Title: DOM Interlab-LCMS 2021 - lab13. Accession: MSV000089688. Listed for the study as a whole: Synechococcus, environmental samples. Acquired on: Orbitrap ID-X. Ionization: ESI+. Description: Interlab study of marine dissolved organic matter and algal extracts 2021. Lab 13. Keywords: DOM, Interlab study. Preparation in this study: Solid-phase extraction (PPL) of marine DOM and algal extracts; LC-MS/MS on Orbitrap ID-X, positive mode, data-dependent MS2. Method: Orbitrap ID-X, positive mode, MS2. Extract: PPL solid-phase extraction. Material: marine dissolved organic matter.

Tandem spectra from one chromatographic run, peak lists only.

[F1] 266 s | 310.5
310.5 126
310.5 999
268.4 26
252.4 132
250.4 146
223.4 26
220.3 26
208.3 64
192.3 103
191.3 56
190.3 34
165.3 84
160.2 34
157.2 10
149.2 78
132.2 47
88.1 301

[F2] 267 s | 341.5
341.6 95
341.5 999
341.5 34
326.5 26
325.5 42
324.5 46
324.4 43
323.5 27
307.4 41
306.4 28
282.4 211
261.4 25
251.4 27
250.4 25
207.3 30
173.5 28

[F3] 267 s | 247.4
247.4 33
247.4 999
247.4 134
247.3 36
233.3 9
229.4 270
229.3 14
206.3 37
203.4 18
201.3 157
200.3 14
191.3 21
188.3 20
187.3 17
186.3 21
174.3 11
170.2 8
169.2 14
146.8 9
146.8 7
138.2 7
137.2 10
136.2 11
115.2 17
85.1 7

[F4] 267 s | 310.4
310.5 140
310.5 999
310.4 25
252.4 120
250.4 162
232.4 23
218.3 23
208.3 55
192.3 92
191.3 51
190.3 36
165.3 77
160.2 35
157.2 12
149.2 68
132.2 41
88.1 293

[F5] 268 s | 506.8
506.8 62
506.7 92
506.7 346
506.7 324
490.7 80
489.7 49
489.6 200
488.7 60
488.6 124
475.6 97
471.6 106
470.6 77
453.6 109
436.6 73
425.6 74
407.5 53
407.5 51
381.4 55
359.1 49
328.5 295
327.5 999
314.1 55
177.3 149
173.5 298
173.5 91
133.2 381
111.2 78
89.1 486

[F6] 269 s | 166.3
166.3 45
166.3 233
166.3 999
166.2 55
148.2 77
146.9 30
146.9 39
146.8 24
146.8 29
143.1 59
138.2 347
138.2 47
125.2 69
124.2 37
123.2 37
120.2 76
119.9 25
110.2 52
110.2 42
105.2 159
102.1 37
95.2 56
93.2 42
85.0 31
82.9 22
67.1 42
66.9 25
50.1 23

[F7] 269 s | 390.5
390.6 631
390.6 999
390.5 324
355.5 141
355.5 201
337.4 122
319.4 59
309.4 179
274.4 150
243.3 504
215.3 188
196.3 523
178.2 76
172.2 288
168.2 658
167.2 55
150.2 147
149.2 260
116.2 191
90.1 149

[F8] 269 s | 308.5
308.5 241
308.5 999
308.5 182
308.4 79
291.4 169
290.5 40
290.4 33
277.4 47
265.4 55
263.4 32
259.4 34
247.4 39
231.3 42
191.3 54
180.3 32
120.2 83

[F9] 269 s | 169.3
169.3 203
169.2 291
151.2 294
146.2 21
141.2 35
141.2 36
137.2 57
128.1 23
123.2 326
111.2 719
111.1 21
109.2 999
109.1 28
107.2 45
99.1 32
98.1 24
95.2 69
95.1 44
83.1 77
81.2 223
81.1 41
79.1 58
71.1 35
67.1 31
55.1 35

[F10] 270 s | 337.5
337.6 301
337.5 999
337.5 823
321.5 60
320.5 68
320.4 131
319.5 82
319.4 240
306.4 61
305.4 222
302.4 54
293.4 54
287.4 134
277.4 65
277.4 58
233.2 34
203.2 40
173.5 102
85.1 48

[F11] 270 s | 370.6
370.6 999
370.6 109
370.5 44
370.5 117
353.5 54
353.5 66
352.5 61
335.4 134
329.5 65
317.4 67
289.4 53
282.4 68
247.3 44
227.4 84
130.2 46
114.2 45

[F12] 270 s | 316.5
316.5 625
184.4 20
128.2 44
123.2 232
115.2 52
103.2 22
102.2 999
84.2 35
81.2 64
62.1 48

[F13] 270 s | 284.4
284.6 192
284.5 142
284.5 999
284.4 912
284.4 165
284.4 369
266.4 147
266.4 194
266.4 780
266.3 41
238.3 209
220.3 156
210.4 148
192.3 156
173.5 143
107.2 202
103.1 60
60.1 135

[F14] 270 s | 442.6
427.6 250
427.5 551
409.6 482
409.5 999
395.5 151
391.5 440
391.5 579
391.5 114
381.5 487
377.5 131
373.5 219
373.5 194
363.5 212
363.5 518
349.4 262
345.5 185
345.4 281
331.4 206
317.4 196
169.2 125
129.2 169
111.2 243
97.1 149

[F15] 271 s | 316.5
316.5 688
316.5 25
184.4 22
128.2 43
123.2 240
115.2 43
102.2 999
84.2 37
81.2 64
62.1 56

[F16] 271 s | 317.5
317.5 921
317.5 170
317.5 164
317.4 49
283.4 21
129.2 20
128.2 30
124.2 193
123.2 155
116.2 24
115.2 47
103.2 443
102.2 999
84.2 43
82.2 30
81.2 64
62.1 78

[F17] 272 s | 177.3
177.3 102
177.3 83
177.3 155
177.3 999
177.2 30
173.6 43
173.5 83
173.5 120
173.5 35
162.2 279
158.9 21
149.2 40
149.2 86
132.2 58
131.2 40
122.0 20
120.2 31
117.2 44
115.1 57
105.2 27
79.1 39
64.9 23
56.0 20

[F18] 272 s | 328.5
328.6 19
328.5 36
328.5 39
328.5 999
328.4 7
311.4 14
293.4 17
268.4 42
229.3 15
219.3 14
211.3 100
209.3 16
201.3 15
193.3 42
183.3 21
173.5 23
165.2 27
120.2 29
103.1 8
99.1 23

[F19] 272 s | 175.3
175.3 527
175.3 101
175.3 999
175.2 139
173.5 90
163.1 52
147.2 61
146.8 50
105.2 75
99.0 47
94.5 55
91.1 84
87.5 59
87.1 56
87.1 111
72.6 58
61.6 59
59.1 89
57.0 57
56.1 122
50.9 55

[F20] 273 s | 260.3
260.5 26
260.4 999
260.4 44
260.4 13
260.3 533
232.3 16
225.4 18
214.4 22
200.2 423
196.3 23
196.2 10
191.2 14
173.1 24
159.2 18
152.2 71
136.2 29
135.2 28
111.2 170
109.2 50
102.2 58
95.2 203
94.1 26
59.1 41

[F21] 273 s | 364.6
364.6 31
364.6 999
364.5 307
364.5 143
347.5 58
347.5 65
346.5 27
333.5 56
333.5 29
332.5 270
323.4 44
319.4 27
305.4 40
287.4 29
146.8 13
124.2 36
85.1 15
70.1 26

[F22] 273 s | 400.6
400.6 527
384.5 271
383.5 779
383.5 390
366.5 257
365.5 999
365.4 352
347.5 541
347.4 141
337.5 402
337.4 253
323.4 145
319.4 491
319.4 287
305.4 273
301.4 338
259.3 129
187.2 578
173.5 379
169.2 155
155.2 651
127.2 545
111.2 317
99.1 399
97.1 137
85.1 129

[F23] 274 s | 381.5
381.7 83
381.6 132
381.6 632
381.5 999
381.5 382
365.5 184
364.5 249
364.5 176
363.5 232
363.5 160
349.5 157
347.5 165
331.5 109
321.5 156
293.4 249
239.3 605
222.2 259
191.2 578
144.2 621
122.1 401
120.2 150
112.2 141
92.1 64
84.1 180
74.1 202

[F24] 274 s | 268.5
268.5 60
268.5 999
268.4 42
268.4 125
268.4 86
250.4 230
250.4 41
236.3 73
219.3 46
209.3 85
208.3 60
192.3 39
191.3 123
168.3 131
165.2 53
123.2 40

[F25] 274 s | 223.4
223.4 53
223.4 140
223.4 52
223.3 127
191.3 39
183.2 29
178.1 37
177.3 35
173.5 42
163.2 37
160.1 150
156.1 25
155.1 28
147.2 58
142.1 93
135.2 47
132.1 134
114.1 233
113.1 21
107.2 43
103.2 147
93.2 54
91.1 35
89.1 530
73.0 22
59.1 999

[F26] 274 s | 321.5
321.5 66
321.5 252
321.5 999
321.4 46
304.4 36
303.4 267
289.4 91
277.4 81
272.4 30
271.4 281
261.4 33
243.4 34
229.3 42
219.3 42
201.3 63
173.5 32

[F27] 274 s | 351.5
351.6 155
351.5 558
351.5 999
351.5 174
334.5 146
333.5 232
333.4 101
320.4 72
319.4 476
310.4 113
305.5 75
292.4 100
275.4 237
237.4 90
173.5 110
120.2 456

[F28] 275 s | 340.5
340.6 46
340.5 999
340.5 221
340.5 38
340.5 99
340.4 29
324.4 44
323.4 55
322.4 61
305.4 32
282.4 56
277.4 36
264.4 63
173.5 50
173.3 27
159.2 29
139.2 29

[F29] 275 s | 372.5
372.6 999
372.6 359
372.6 502
372.5 230
355.5 324
355.5 176
337.5 614
337.4 408
319.4 327
319.4 189
309.4 166
309.4 289
291.4 203
291.4 165
273.4 183
263.4 183
195.3 216
146.8 79

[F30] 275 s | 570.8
570.8 222
570.8 150
536.7 92
535.7 62
535.7 86
517.7 65
517.6 68
493.6 56
380.6 128
280.7 45
189.3 196
188.3 999
183.8 46
174.3 189
173.5 131
170.2 64
156.3 176
128.0 46
125.2 118
124.2 754
112.2 67
111.2 59
84.7 48
84.2 64
83.1 223
76.9 41

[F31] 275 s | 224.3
224.4 999
224.4 464
224.3 404
224.3 93
201.2 16
192.3 116
183.1 15
178.1 17
165.2 186
164.3 49
164.3 207
160.1 82
156.1 23
142.1 228
138.1 13
132.1 81
123.2 137
121.2 127
114.1 383
98.1 23
93.2 251
91.1 64
91.0 28
81.2 89
79.1 97
59.1 76
58.1 57
57.0 43

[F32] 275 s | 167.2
167.3 49
167.3 65
167.2 220
149.2 60
146.9 29
146.8 26
144.1 41
139.2 124
135.2 44
126.1 48
121.2 54
121.2 98
121.1 81
111.2 66
109.2 42
107.2 117
107.2 185
103.1 266
95.1 44
93.2 90
85.0 999
79.1 90
57.1 61
57.0 73
55.1 122

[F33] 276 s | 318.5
318.5 999
318.5 302
318.5 29
318.4 55
301.4 18
300.5 21
300.4 27
287.4 16
283.4 30
273.4 16
255.4 16
219.3 14
173.5 40
161.3 14
159.3 46
111.2 16

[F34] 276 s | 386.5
371.5 371
371.5 337
353.5 999
353.4 485
335.4 621
335.4 217
325.5 420
325.4 294
307.4 488
307.4 371
293.4 236
293.4 134
289.4 266
289.4 186
261.4 310
219.3 216
173.5 499
89.1 331
87.1 383
72.2 233

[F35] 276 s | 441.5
441.7 11
441.5 999
426.4 9
314.5 29
313.4 82
299.4 37
297.4 18
286.4 23
285.4 218
284.4 53
283.4 390
271.4 26
267.4 22
258.4 19
253.4 26
251.4 18
241.4 19
226.3 26
223.3 34

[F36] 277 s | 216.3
216.4 426
216.3 272
216.3 735
206.9 36
202.8 35
199.3 999
181.3 872
180.9 34
173.5 119
163.2 831
156.2 219
153.2 227
139.2 190
135.2 855
121.2 259
107.2 139
98.2 126
97.2 225
93.9 33
93.2 392
85.1 303

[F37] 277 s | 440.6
440.7 26
440.6 70
440.6 45
426.5 27
423.6 50
314.5 61
313.4 183
299.4 94
297.4 56
285.4 602
283.4 999
271.4 70
267.4 49
258.4 52
253.4 69
241.4 41
226.3 53
223.3 63

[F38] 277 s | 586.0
586.0 999
585.8 28
585.8 41
533.7 50
515.7 26
505.6 27
490.6 28
402.6 46
398.0 24
386.7 22
385.7 67
302.5 45
284.5 102
256.4 38
251.0 18
202.3 337
173.5 178
170.2 25
145.2 34
138.2 34
128.2 24
127.2 23
126.2 40
123.2 78
116.2 24
102.2 460
86.2 38
84.2 50

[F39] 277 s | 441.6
441.7 21
441.6 57
441.5 999
425.6 32
424.5 34
407.5 57
407.5 32
389.5 39
361.5 31
314.5 51
313.5 82
299.4 48
286.4 65
285.4 221
284.4 83
283.4 419
271.4 40
226.3 36
223.3 41

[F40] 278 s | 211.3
211.4 126
211.4 102
211.3 67
211.3 32
173.5 183
165.3 63
153.2 298
151.3 51
151.2 999
147.1 28
129.1 46
123.2 22
115.1 55
109.2 60
107.2 47
107.2 328
105.2 65
95.2 65
95.1 269
91.1 55
81.2 42
81.1 98
55.1 24

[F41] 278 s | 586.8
587.0 999
586.8 64
586.8 62
569.7 76
557.7 59
551.7 57
551.7 85
533.7 81
523.7 65
487.6 60
441.6 68
424.5 64
245.4 77
218.3 90
214.7 57
204.3 68
203.3 66
202.3 162
186.3 67
173.5 67
146.9 78
138.2 116
129.2 65
127.2 57
120.1 55
103.2 68
102.2 197
86.2 137

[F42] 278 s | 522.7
522.8 117
522.8 124
522.7 226
522.7 143
506.7 65
506.6 92
505.7 90
505.7 228
505.6 111
505.6 70
488.7 81
487.7 72
487.6 157
329.5 187
329.1 64
319.5 338
301.4 207
203.1 61
186.3 144
177.3 96
176.3 999
173.5 371
173.5 109
168.2 199
144.2 323
138.2 598
126.2 215
116.2 159

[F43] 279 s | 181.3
181.3 156
181.3 186
181.3 170
181.3 256
181.3 933
149.2 229
146.8 126
143.2 999
140.1 122
139.2 343
135.2 388
125.1 157
123.2 189
123.2 154
121.2 272
121.2 654
117.1 475
112.1 97
107.2 158
99.1 105
97.1 151
95.1 178
93.2 461
91.1 218
79.1 308
69.1 104
57.0 221
55.1 209

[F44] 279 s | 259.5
259.5 999
242.4 754
241.4 32
227.4 75
173.5 20
156.3 35
146.3 443
129.2 171
114.2 788
97.2 38
96.2 92
79.1 45
69.1 210

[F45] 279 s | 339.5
339.6 249
339.6 221
339.5 581
339.5 999
322.4 360
321.5 218
307.4 330
262.4 104
202.3 106
196.3 984
179.2 886
147.2 165
144.2 139
137.2 434
136.2 723
119.2 136
84.1 293

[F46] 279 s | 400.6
400.6 361
400.6 414
400.5 326
400.5 311
384.5 263
383.5 706
383.5 255
365.5 999
365.4 419
347.5 252
347.5 690
347.4 147
337.5 470
319.4 537
319.4 234
305.4 259
259.4 243
173.5 411
173.2 265
155.2 277
127.2 236
111.2 270
99.1 255
97.1 144

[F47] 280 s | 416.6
401.6 246
401.6 209
401.5 379
383.5 999
383.5 551
365.5 641
365.4 347
355.5 268
351.4 112
337.5 313
337.4 465
323.4 202
319.4 381
319.4 159
305.4 253
291.4 227
277.3 130
231.3 117
201.3 435
173.5 286
129.2 218

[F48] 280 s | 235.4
235.4 28
235.4 356
235.3 90
217.3 60
203.3 999
188.3 88
175.3 103
146.2 82

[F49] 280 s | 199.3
199.4 122
199.3 96
199.3 237
199.2 28
181.3 151
181.2 30
163.2 240
153.2 101
149.2 673
139.2 233
139.2 72
136.1 44
135.2 331
125.1 44
121.2 999
115.1 119
107.2 133
107.2 270
107.1 67
101.1 46
93.2 715
91.1 171
85.1 249
81.1 44
79.1 564
74.2 261
56.0 72
55.1 182

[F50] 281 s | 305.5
305.5 303
305.5 999
305.4 273
288.4 70
288.4 58
287.4 102
287.4 59
274.4 73
274.4 47
273.4 149
273.4 48
261.4 55
261.4 55
245.4 56
146.9 32
136.2 92
127.2 26
111.2 54

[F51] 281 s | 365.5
365.7 97
365.6 79
365.6 527
365.5 433
365.5 999
365.5 200
349.5 70
348.5 125
348.5 76
347.5 107
347.5 74
333.5 94
333.4 74
325.5 65
173.5 112
136.2 91
120.2 70
81.1 31
